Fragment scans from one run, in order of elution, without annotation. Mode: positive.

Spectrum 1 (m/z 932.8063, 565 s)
184.073[4] 605.545[2] 631.490[3] 633.511[4] 845.683[2] 873.714[10] 874.716[73] 897.778[7] 915.778[2] 932.800[100]

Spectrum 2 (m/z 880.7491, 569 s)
551.503[23] 563.503[11] 575.502[7] 577.517[52] 581.476[21] 589.513[11] 591.536[8] 607.491[100] 697.610[11] 739.642[4] 821.600[15] 845.759[7] 863.678[27] 863.754[9]

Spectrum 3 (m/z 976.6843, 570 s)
184.072[3] 711.622[4] 835.616[13] 874.716[3] 875.715[5] 894.692[100]

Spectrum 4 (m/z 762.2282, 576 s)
184.071[100] 185.076[11] 186.079[6] 463.381[11] 465.389[14] 489.397[8] 491.411[8] 551.508[5] 573.498[9] 575.501[19] 762.226[3]

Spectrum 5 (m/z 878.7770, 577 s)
557.459[10] 559.465[12] 563.504[14] 577.517[54] 578.522[27] 579.493[25] 579.525[13] 591.504[47] 603.540[11] 604.527[16] 605.511[96] 796.645[100] 819.628[13] 861.745[12]

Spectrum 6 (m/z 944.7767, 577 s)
184.073[5] 599.494[4] 601.523[6] 602.524[5] 603.530[7] 617.504[4] 627.534[6] 629.545[5] 644.534[4] 645.540[10] 647.551[5] 886.723[100] 909.787[40] 927.788[9]

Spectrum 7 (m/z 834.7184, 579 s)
88.113[3] 523.472[3] 535.435[1] 549.484[5] 561.449[3] 575.502[43] 577.517[46] 603.534[27] 605.542[1] 817.691[4] 834.708[100]

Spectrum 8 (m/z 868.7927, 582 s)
546.457[13] 547.465[17] 548.476[12] 549.478[14] 569.453[13] 570.460[24] 571.469[97] 573.486[57] 597.485[60] 599.501[55] 600.506[41] 601.508[52] 833.699[12] 851.708[100]

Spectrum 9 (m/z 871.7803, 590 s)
184.072[8] 571.468[11] 572.475[35] 573.480[70] 574.487[83] 575.494[54] 576.497[41] 598.490[30] 599.494[60] 600.499[61] 601.510[16] 602.514[16] 836.712[13] 854.722[100]

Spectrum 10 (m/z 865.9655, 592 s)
88.113[44] 89.116[13] 521.442[19] 576.511[26] 577.505[34] 578.521[42] 591.493[19] 592.500[29] 604.538[43] 605.538[95] 606.539[100] 623.508[11] 848.681[9] 848.741[27]

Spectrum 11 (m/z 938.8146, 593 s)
88.113[14] 573.481[1] 577.515[3] 601.515[3] 617.537[1] 621.501[1] 627.532[2] 639.495[1] 647.518[1] 879.635[1] 903.753[1] 921.752[4] 935.765[1] 938.805[100]

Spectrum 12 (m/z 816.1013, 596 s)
125.001[3] 184.073[100] 185.077[5] 517.430[3] 519.434[3] 543.431[4] 545.453[4] 549.479[3] 549.500[3] 573.490[2] 575.501[5] 577.512[2] 653.664[3] 797.701[3]

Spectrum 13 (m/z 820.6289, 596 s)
520.443[36] 521.451[58] 522.459[79] 523.462[74] 546.460[34] 547.466[65] 548.475[94] 549.478[100] 574.491[63] 575.495[84] 576.505[36] 577.510[43] 603.525[34] 803.703[34]

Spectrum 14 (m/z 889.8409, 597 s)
88.113[100] 89.117[11] 575.503[17] 576.501[38] 577.515[32] 578.520[67] 589.484[4] 590.483[4] 601.520[7] 602.519[16] 603.536[16] 604.536[40] 616.493[4] 872.739[31]

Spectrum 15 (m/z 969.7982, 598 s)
116.142[4] 293.228[3] 311.235[5] 312.236[3] 313.272[5] 623.499[60] 624.505[100] 647.501[3] 648.506[5] 695.500[5] 696.508[16] 952.745[20] 966.660[6]

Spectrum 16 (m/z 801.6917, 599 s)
184.071[6] 261.218[4] 519.432[2] 521.461[2] 523.464[6] 545.458[11] 573.468[3] 573.493[7] 575.492[3] 577.526[2] 601.531[3] 603.544[3] 783.664[13] 801.694[100]

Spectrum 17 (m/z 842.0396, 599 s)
184.072[100] 545.460[33] 547.468[15] 569.438[14] 571.468[26] 573.498[14] 575.474[23] 575.499[44] 577.543[26] 601.525[21] 603.539[21] 823.734[16] 827.692[29] 840.046[17]

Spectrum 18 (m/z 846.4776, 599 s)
546.459[25] 547.468[57] 548.474[94] 549.478[84] 550.490[41] 551.494[31] 572.475[42] 573.482[68] 574.489[100] 575.493[88] 576.505[21] 600.505[48] 601.510[50] 829.718[68]

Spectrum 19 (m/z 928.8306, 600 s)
74.098[2] 88.112[1] 102.128[37] 184.072[1] 599.509[2] 601.517[2] 623.499[2] 647.544[1] 863.572[1] 870.704[1] 911.715[2] 925.789[1] 928.822[100]

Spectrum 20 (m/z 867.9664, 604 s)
88.113[43] 89.116[19] 523.474[100] 571.469[20] 573.478[24] 578.522[19] 579.525[44] 580.537[19] 595.471[19] 599.497[34] 607.554[24] 611.862[18] 623.512[25] 684.616[21]

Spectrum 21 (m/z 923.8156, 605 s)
576.505[33] 577.509[40] 578.512[24] 598.490[12] 599.504[27] 600.507[48] 602.519[16] 623.500[12] 624.504[20] 625.518[50] 626.522[92] 628.535[19] 888.749[11] 906.760[100]

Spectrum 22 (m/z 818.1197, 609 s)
184.075[100] 186.083[28] 521.462[54] 545.438[32] 545.464[45] 547.469[76] 547.487[21] 549.482[27] 551.492[21] 573.478[89] 575.505[54] 601.496[22] 633.568[23] 800.781[58]

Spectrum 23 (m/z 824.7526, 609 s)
523.463[3] 524.472[5] 525.477[6] 526.487[6] 548.478[4] 549.478[9] 550.487[16] 551.486[20] 552.497[12] 553.503[8] 577.511[6] 578.512[9] 579.517[8] 824.753[100]

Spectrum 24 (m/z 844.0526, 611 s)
184.073[100] 185.078[9] 547.475[71] 547.490[19] 571.463[31] 573.474[46] 575.506[21] 587.520[12] 599.491[16] 599.524[12] 601.525[16] 659.604[12] 659.631[17] 827.721[28]

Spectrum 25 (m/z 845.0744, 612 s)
184.073[65] 523.475[8] 545.449[24] 547.470[74] 549.489[29] 571.471[39] 573.493[100] 575.501[26] 577.511[23] 577.528[8] 599.496[23] 601.514[11] 659.609[10] 827.714[46]

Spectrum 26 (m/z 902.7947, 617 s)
599.500[1] 600.506[5] 601.511[15] 602.517[26] 603.523[28] 604.530[22] 605.535[17] 606.543[3] 607.546[2] 867.763[2] 884.768[2] 885.773[22] 899.914[1] 902.795[100]

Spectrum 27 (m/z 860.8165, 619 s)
263.237[7] 561.486[81] 563.502[100] 565.518[3] 573.487[31] 575.502[93] 577.518[14] 587.502[91] 589.518[54] 601.518[67] 603.532[10] 825.732[5] 843.743[33] 858.020[4]

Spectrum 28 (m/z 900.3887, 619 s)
576.504[8] 577.513[8] 578.522[9] 599.502[36] 600.506[77] 601.515[100] 602.521[86] 603.528[67] 604.537[27] 605.540[12] 626.520[11] 627.526[7] 882.762[32] 883.768[47]

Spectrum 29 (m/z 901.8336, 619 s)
576.505[4] 599.497[6] 600.505[15] 601.516[76] 602.521[100] 603.530[54] 604.535[70] 605.542[8] 606.542[7] 627.530[4] 628.532[5] 866.765[7] 884.774[52] 898.918[4]

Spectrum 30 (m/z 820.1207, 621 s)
185.076[20] 521.453[62] 523.475[100] 547.459[55] 547.478[33] 548.505[9] 549.484[38] 574.468[35] 575.500[95] 575.539[9]

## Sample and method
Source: Mus musculus
Sample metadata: treatment: high-fat diet; material: sciatic nerve; strain: C57BL/6; time: 24 weeks of age
Dataset: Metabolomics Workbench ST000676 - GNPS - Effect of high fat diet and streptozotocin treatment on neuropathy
